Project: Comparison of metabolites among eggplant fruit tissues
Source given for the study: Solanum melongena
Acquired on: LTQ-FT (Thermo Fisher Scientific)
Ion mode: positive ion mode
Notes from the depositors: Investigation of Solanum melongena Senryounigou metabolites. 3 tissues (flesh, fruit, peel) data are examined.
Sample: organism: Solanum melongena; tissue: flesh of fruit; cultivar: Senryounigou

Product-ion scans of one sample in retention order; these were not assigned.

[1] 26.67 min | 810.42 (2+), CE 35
SMALL PEAKS	308.05, 667.14, 671.18, 723.58, 727.61, 789.05, 792.84, 994.45, 995.46, 1066.55, 1166.61, 1222.65
MID-SIZE PEAKS	666.11, 681.10, 722.64, 737.57, 788.13, 793.70, 1065.56, 1164.59, 1165.59, 1221.63
BIG PEAKS	680.14, 736.59

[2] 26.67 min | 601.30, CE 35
SMALL PEAKS	350.32, 368.29, 455.39
MID-SIZE PEAKS	454.36
BIG PEAKS	453.34

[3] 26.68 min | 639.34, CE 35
SMALL PEAKS	355.24, 367.31, 421.45, 428.27, 454.69, 465.36, 535.78, 539.58, 563.27, 566.96
MID-SIZE PEAKS	429.32, 441.34, 460.41, 495.43, 501.38, 511.63, 557.19, 573.37, 602.80, 604.46, 607.39, 620.39, 623.16
BIG PEAKS	459.28, 477.29, 585.28, 603.54, 621.36

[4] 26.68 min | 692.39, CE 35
SMALL PEAKS	349.40, 357.10, 368.11, 385.57, 405.73, 409.46, 423.61, 433.52, 478.26, 511.26, 530.24, 543.35, 567.37, 573.43, 622.55, 624.22, 653.86, 657.23
MID-SIZE PEAKS	267.22, 441.43, 460.17, 585.48, 621.37
BIG PEAKS	459.31, 477.27, 495.39, 603.46, 639.33

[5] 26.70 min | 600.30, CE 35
SMALL PEAKS	350.30, 368.22
MID-SIZE PEAKS	454.42
BIG PEAKS	453.30

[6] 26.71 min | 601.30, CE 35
SMALL PEAKS	350.33, 368.28, 455.36
MID-SIZE PEAKS	454.30
BIG PEAKS	453.28

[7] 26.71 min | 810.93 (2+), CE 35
SMALL PEAKS	308.38, 421.41, 667.15, 671.31, 681.56, 723.72, 738.25, 780.63, 789.09, 794.13, 795.10, 994.49, 1066.63, 1166.67, 1221.58, 1222.64
MID-SIZE PEAKS	666.11, 680.88, 722.67, 727.90, 737.49, 788.14, 793.22, 1065.55, 1164.62, 1165.63
BIG PEAKS	680.07, 736.68

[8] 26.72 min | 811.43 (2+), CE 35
SMALL PEAKS	308.19, 456.18, 538.41, 671.37, 681.54, 723.56, 727.77, 728.49, 789.21, 795.20, 994.52, 1066.63, 1166.72, 1167.67, 1221.56, 1222.62
MID-SIZE PEAKS	665.89, 666.55, 680.89, 722.66, 737.58, 788.16, 793.30, 1065.57, 1164.56, 1165.59
BIG PEAKS	680.11, 736.59

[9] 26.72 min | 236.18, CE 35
SMALL PEAKS	87.02
BIG PEAKS	86.04

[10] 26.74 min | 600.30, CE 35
SMALL PEAKS	350.25, 368.21
MID-SIZE PEAKS	454.36
BIG PEAKS	453.32

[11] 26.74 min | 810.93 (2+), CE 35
SMALL PEAKS	308.24, 666.88, 667.50, 671.29, 727.64, 728.60, 779.62, 994.51, 995.69, 1066.68, 1166.59, 1222.67, 1358.66
MID-SIZE PEAKS	666.13, 681.03, 722.70, 737.64, 788.17, 789.11, 792.91, 793.68, 1065.58, 1165.60, 1221.54
BIG PEAKS	680.15, 736.32, 737.01, 1164.64

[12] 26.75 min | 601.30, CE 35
SMALL PEAKS	350.29, 368.25, 455.39
MID-SIZE PEAKS	454.31
BIG PEAKS	453.33

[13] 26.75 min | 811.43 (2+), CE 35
SMALL PEAKS	308.42, 456.25, 667.17, 671.50, 723.64, 728.04, 787.82, 789.90, 792.92, 793.78, 794.50, 994.46, 995.62, 1065.58, 1066.63, 1166.67, 1221.61, 1222.60, 1223.64
MID-SIZE PEAKS	666.22, 681.03, 722.60, 737.70, 788.64, 1164.59, 1165.59
BIG PEAKS	680.11, 736.71

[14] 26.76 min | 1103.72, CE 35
SMALL PEAKS	339.28, 504.17, 514.21, 536.26, 632.41, 745.52, 746.50, 834.37, 835.23, 859.44, 860.42, 891.64, 893.55, 1085.66
MID-SIZE PEAKS	485.45, 486.50, 607.43, 647.39, 648.46, 666.34, 667.45, 892.41, 1044.55, 1045.42, 1083.66, 1084.65
BIG PEAKS	665.36, 1043.51

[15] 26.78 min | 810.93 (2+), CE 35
SMALL PEAKS	308.29, 671.21, 681.16, 723.53, 728.20, 789.10, 793.31, 794.18, 994.54, 995.60, 1037.47, 1065.54, 1066.48, 1166.50, 1222.58
MID-SIZE PEAKS	665.95, 666.59, 722.64, 737.60, 788.13, 1164.57, 1165.56, 1221.61
BIG PEAKS	680.14, 736.66

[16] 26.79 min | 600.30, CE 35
SMALL PEAKS	350.25, 368.28
MID-SIZE PEAKS	454.29
BIG PEAKS	453.28

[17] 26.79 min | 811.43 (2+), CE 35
SMALL PEAKS	308.30, 538.38, 682.23, 723.44, 727.84, 789.12, 792.73, 994.61, 995.71, 1066.60, 1166.60, 1221.61, 1222.64
MID-SIZE PEAKS	666.14, 681.01, 722.57, 737.57, 788.15, 793.64, 1065.51, 1164.57, 1165.60
BIG PEAKS	680.11, 736.64

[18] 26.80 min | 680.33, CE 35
SMALL PEAKS	255.23, 329.28, 417.34, 445.45, 450.35, 452.53, 454.42, 472.15, 569.87, 581.34, 609.34, 639.59, 662.66, 665.90
MID-SIZE PEAKS	435.27, 627.35, 663.28
BIG PEAKS	453.25, 471.17, 645.00

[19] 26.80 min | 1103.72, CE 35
SMALL PEAKS	339.11, 372.36, 487.34, 514.37, 536.34, 607.45, 608.44, 632.33, 648.28, 746.46, 834.22, 859.42, 891.56, 893.38, 970.62, 1085.74
MID-SIZE PEAKS	485.35, 486.37, 647.31, 667.35, 892.44, 1043.39, 1044.51, 1045.48, 1083.68, 1084.75
BIG PEAKS	665.33, 666.36

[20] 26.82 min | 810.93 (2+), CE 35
SMALL PEAKS	308.28, 421.42, 439.01, 538.32, 666.90, 681.60, 722.49, 727.75, 728.66, 789.07, 793.27, 794.18, 994.52, 995.54, 1066.52, 1166.63, 1222.71
MID-SIZE PEAKS	666.14, 723.15, 737.62, 788.14, 1065.54, 1164.60, 1165.58, 1221.58
BIG PEAKS	679.85, 680.56, 736.61

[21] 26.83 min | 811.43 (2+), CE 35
SMALL PEAKS	308.30, 723.71, 727.82, 728.56, 780.44, 788.98, 793.14, 794.15, 994.41, 995.53, 1065.48, 1066.55, 1166.58, 1221.60, 1222.58, 1223.59
MID-SIZE PEAKS	665.88, 666.61, 681.05, 722.64, 737.58, 788.18, 1164.57, 1165.55
BIG PEAKS	680.11, 736.67

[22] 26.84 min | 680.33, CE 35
SMALL PEAKS	255.17, 329.33, 407.46, 425.46, 447.07, 471.97, 524.08, 554.37, 564.33, 609.36, 644.54, 663.50, 664.69
MID-SIZE PEAKS	435.34, 627.17, 662.88
BIG PEAKS	453.21, 471.16, 645.22

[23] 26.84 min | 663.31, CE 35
SMALL PEAKS	329.16, 417.38, 452.67
MID-SIZE PEAKS	255.22, 435.27, 627.29, 645.16
BIG PEAKS	453.30, 471.13

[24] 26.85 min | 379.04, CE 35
MID-SIZE PEAKS	311.02, 312.02
BIG PEAKS	309.98

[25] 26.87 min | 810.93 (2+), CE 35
SMALL PEAKS	308.31, 667.14, 681.57, 723.42, 727.39, 728.17, 789.13, 792.76, 793.69, 994.52, 995.62, 1065.51, 1066.67, 1166.55, 1222.57, 1223.73
MID-SIZE PEAKS	666.09, 680.55, 722.71, 737.65, 788.15, 1164.59, 1165.60, 1221.63
BIG PEAKS	679.91, 736.64

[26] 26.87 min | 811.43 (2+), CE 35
SMALL PEAKS	308.40, 538.40, 682.97, 723.60, 727.81, 780.70, 792.86, 793.67, 794.69, 994.52, 995.60, 1166.68, 1222.62, 1223.70
MID-SIZE PEAKS	666.04, 681.11, 722.63, 737.92, 788.17, 789.02, 1065.49, 1066.51, 1164.66, 1165.59, 1221.70
BIG PEAKS	680.08, 736.37, 737.09

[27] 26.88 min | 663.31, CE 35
SMALL PEAKS	367.40, 447.11, 471.89
MID-SIZE PEAKS	435.29, 627.29, 645.26
BIG PEAKS	453.19, 471.17

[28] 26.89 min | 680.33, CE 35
SMALL PEAKS	329.32, 365.16, 417.35, 425.18, 447.62, 472.62, 489.25, 552.20, 567.52, 575.94, 580.98, 591.73, 599.18, 623.47, 626.33, 628.10, 637.46, 646.29
MID-SIZE PEAKS	435.30, 609.07, 609.80, 627.28, 644.66, 662.95
BIG PEAKS	453.22, 471.20, 645.31

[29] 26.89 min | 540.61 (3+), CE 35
SMALL PEAKS	404.70, 482.16, 497.75, 498.54, 509.76, 519.66, 523.35, 525.50, 582.82, 626.37, 679.97
MID-SIZE PEAKS	491.51, 737.55
BIG PEAKS	736.63

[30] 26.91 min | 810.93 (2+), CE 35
SMALL PEAKS	308.23, 538.39, 723.71, 727.47, 728.32, 780.53, 789.12, 792.85, 793.66, 794.56, 994.58, 1066.59, 1166.53, 1222.62, 1223.59
MID-SIZE PEAKS	665.83, 666.61, 681.10, 722.72, 737.55, 788.20, 1065.53, 1164.57, 1165.56, 1221.61
BIG PEAKS	680.09, 736.61

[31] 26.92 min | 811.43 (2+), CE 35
SMALL PEAKS	308.35, 439.29, 538.35, 666.67, 727.37, 728.19, 780.52, 788.93, 789.57, 792.89, 793.76, 994.46, 1066.62, 1166.57, 1222.54, 1358.74
MID-SIZE PEAKS	665.89, 681.04, 722.37, 723.13, 737.61, 788.14, 1065.63, 1164.62, 1165.61, 1221.59
BIG PEAKS	680.11, 736.64

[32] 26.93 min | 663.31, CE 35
SMALL PEAKS	233.21, 255.21, 329.09, 367.49, 407.34, 466.54, 472.21, 598.96, 627.29
MID-SIZE PEAKS	435.35, 645.21
BIG PEAKS	453.32, 471.21

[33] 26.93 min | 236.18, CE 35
SMALL PEAKS	87.05, 192.15
BIG PEAKS	86.03

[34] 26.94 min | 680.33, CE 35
SMALL PEAKS	255.14, 326.96, 374.68, 447.02, 454.12, 472.00, 486.97, 487.73, 515.45, 582.79, 598.57, 599.39, 622.90, 635.17, 646.08, 659.18, 662.01
MID-SIZE PEAKS	435.18, 609.39, 627.16, 663.22
BIG PEAKS	453.25, 471.18, 645.15

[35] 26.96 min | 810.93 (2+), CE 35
SMALL PEAKS	308.28, 421.26, 666.90, 671.27, 681.65, 723.67, 727.74, 794.03, 994.49, 995.54, 1065.56, 1066.57, 1166.78, 1181.82, 1222.56
MID-SIZE PEAKS	666.06, 722.67, 737.62, 788.19, 793.23, 1164.61, 1165.67, 1221.68
BIG PEAKS	679.91, 680.54, 736.64

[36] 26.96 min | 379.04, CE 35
MID-SIZE PEAKS	311.08, 312.02
BIG PEAKS	310.03

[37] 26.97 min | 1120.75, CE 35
SMALL PEAKS	515.68, 622.28, 647.46, 648.32, 667.41, 859.76, 891.56, 893.39, 972.77, 990.19, 1043.74, 1066.47, 1083.66, 1101.35, 1103.62
MID-SIZE PEAKS	665.34, 892.61, 1044.54, 1084.60, 1085.58
BIG PEAKS	666.39, 1102.48

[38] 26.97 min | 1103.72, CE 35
SMALL PEAKS	339.18, 486.32, 487.34, 504.35, 514.37, 536.43, 608.44, 632.43, 745.40, 834.35, 859.29, 874.74, 893.36, 988.49, 1045.42, 1085.67
MID-SIZE PEAKS	485.36, 607.30, 647.34, 648.41, 667.30, 892.44, 1043.34, 1044.48, 1083.74, 1084.75
BIG PEAKS	665.33, 666.29

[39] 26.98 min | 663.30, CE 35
SMALL PEAKS	255.21, 329.17, 367.27, 417.39, 424.77, 425.61, 454.12, 472.30, 521.30, 609.09, 646.33
MID-SIZE PEAKS	435.37, 627.21, 645.16
BIG PEAKS	453.20, 471.21

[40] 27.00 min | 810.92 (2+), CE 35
SMALL PEAKS	439.13, 538.48, 681.45, 723.51, 728.65, 738.14, 794.12, 994.49, 995.50, 1066.51, 1166.58, 1222.66, 1223.62
MID-SIZE PEAKS	665.88, 666.57, 727.70, 787.92, 788.73, 793.33, 1065.49, 1165.66, 1221.60
BIG PEAKS	679.80, 680.54, 722.63, 736.36, 737.10, 1164.59

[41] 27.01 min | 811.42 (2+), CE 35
SMALL PEAKS	308.24, 456.34, 538.48, 680.96, 681.58, 723.62, 727.63, 728.62, 780.53, 789.10, 793.22, 794.16, 994.53, 1065.56, 1066.69, 1166.63, 1221.57, 1222.64
MID-SIZE PEAKS	665.85, 666.53, 722.65, 737.59, 788.18, 1164.65, 1165.73
BIG PEAKS	680.07, 736.67

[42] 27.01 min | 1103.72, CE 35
SMALL PEAKS	339.22, 504.17, 536.31, 608.45, 632.50, 667.54, 745.52, 746.43, 834.40, 835.41, 859.44, 893.38, 894.39, 988.57, 1085.65
MID-SIZE PEAKS	485.31, 486.29, 607.36, 647.26, 648.32, 892.41, 1043.58, 1044.49, 1045.41, 1083.62, 1084.73
BIG PEAKS	665.31, 666.39

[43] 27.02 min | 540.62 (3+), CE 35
SMALL PEAKS	405.52, 456.35, 482.12, 497.99, 510.30, 582.89, 626.32, 737.99, 808.46
MID-SIZE PEAKS	491.39, 509.58, 525.87, 680.22
BIG PEAKS	736.37, 737.11

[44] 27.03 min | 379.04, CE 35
MID-SIZE PEAKS	311.09, 312.03
BIG PEAKS	310.03

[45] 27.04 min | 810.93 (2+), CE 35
SMALL PEAKS	308.28, 538.27, 667.03, 681.56, 723.68, 727.36, 728.13, 780.56, 789.19, 792.79, 994.53, 1066.59, 1166.71, 1221.61, 1222.62, 1223.73
MID-SIZE PEAKS	666.16, 722.68, 737.58, 788.15, 793.56, 1065.58, 1164.59, 1165.61
BIG PEAKS	679.85, 680.60, 736.65

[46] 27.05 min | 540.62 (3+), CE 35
SMALL PEAKS	404.80, 489.30, 498.06, 525.89, 583.00, 626.50, 680.11
MID-SIZE PEAKS	491.61, 509.76, 737.55
BIG PEAKS	736.61

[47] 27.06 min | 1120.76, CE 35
SMALL PEAKS	339.54, 570.19, 608.34, 647.38, 648.38, 830.49, 835.40, 847.40, 877.75, 892.36, 893.58, 894.26, 954.87, 1020.24, 1042.48
MID-SIZE PEAKS	1043.48, 1044.43, 1045.52, 1084.55, 1085.58, 1101.54, 1103.58
BIG PEAKS	665.46, 666.33, 1102.60

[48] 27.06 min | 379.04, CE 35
MID-SIZE PEAKS	311.01, 312.02
BIG PEAKS	309.98

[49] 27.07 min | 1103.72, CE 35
SMALL PEAKS	487.25, 504.29, 514.39, 536.37, 598.41, 632.48, 667.37, 747.17, 834.49, 859.26, 891.55, 893.44, 988.48, 1085.66
MID-SIZE PEAKS	339.21, 485.49, 486.39, 607.40, 647.28, 648.35, 892.52, 1044.56, 1045.62, 1083.55, 1084.55
BIG PEAKS	665.30, 666.36, 1043.53

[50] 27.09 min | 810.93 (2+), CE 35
SMALL PEAKS	308.19, 538.43, 667.13, 671.91, 681.60, 723.74, 727.76, 728.61, 794.19, 994.54, 995.50, 1066.64, 1166.67, 1221.56, 1222.63, 1223.57
MID-SIZE PEAKS	666.14, 680.97, 722.63, 737.60, 788.26, 793.30, 1065.55, 1164.63, 1165.63
BIG PEAKS	680.11, 736.66

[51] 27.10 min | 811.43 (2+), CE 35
SMALL PEAKS	308.27, 538.39, 626.48, 671.51, 723.77, 727.75, 789.09, 792.88, 793.71, 794.44, 994.38, 995.51, 1066.51, 1166.76, 1221.63, 1222.61, 1223.61
MID-SIZE PEAKS	665.83, 666.63, 681.10, 722.66, 737.60, 788.14, 1065.54, 1164.56, 1165.63
BIG PEAKS	680.08, 736.67
